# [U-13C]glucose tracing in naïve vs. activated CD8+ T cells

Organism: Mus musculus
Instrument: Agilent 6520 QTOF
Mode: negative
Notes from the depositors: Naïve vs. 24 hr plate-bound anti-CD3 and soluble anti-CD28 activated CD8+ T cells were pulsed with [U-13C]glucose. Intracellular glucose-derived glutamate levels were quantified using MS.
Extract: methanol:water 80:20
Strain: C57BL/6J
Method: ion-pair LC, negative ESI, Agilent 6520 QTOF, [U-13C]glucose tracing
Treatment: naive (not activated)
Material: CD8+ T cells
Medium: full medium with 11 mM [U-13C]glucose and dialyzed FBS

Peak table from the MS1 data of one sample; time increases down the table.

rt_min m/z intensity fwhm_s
6.70 665.953 2.9e3 2
6.70 404.054 2.3e3 2
6.70 635.141 1.7e3 2
6.70 687.935 1.6e3 3
6.71 643.972 1.4e3 2
6.72 502.032 2.8e3 2
6.72 621.992 1.2e3 2
6.73 223.049 1.6e3 4
6.74 186.038 3.6e3 3
6.74 357.968 2.7e3 2
6.74 176.009 2.1e3 3
6.74 259.091 1.9e3 2
6.74 477.926 1.6e3 3
6.74 718.745 1.4e3 5
6.74 74.024 1.5e3 2
6.74 295.966 1.2e3 2
6.75 305.997 1.7e3 3
6.76 394.845 1.3e3 6
6.76 478.828 2.0e3 6
6.76 274.886 1.6e3 7
6.76 318.877 1.2e3 9
6.77 232.944 2.8e3 8
6.77 102.956 1.5e3 6
6.77 248.964 1.4e3 7
6.77 132.867 2.0e3 19
6.77 598.786 2.0e3 5
6.77 358.869 1.4e3 5
6.77 284.915 3.5e3 7
6.77 134.865 2.4e3 20
6.78 254.926 2.1e3 4
6.78 156.925 1.5e3 8
6.78 352.899 1.1e3 5
6.80 174.948 1.5e3 5
6.81 982.993 1.6e3 6
6.83 221.997 1.3e3 2
6.84 513.888 1.8e3 6
6.84 611.864 1.1e3 6
6.84 484.077 1.8e3 2
6.85 386.098 1.2e3 1
6.85 232.014 1.2e3 2
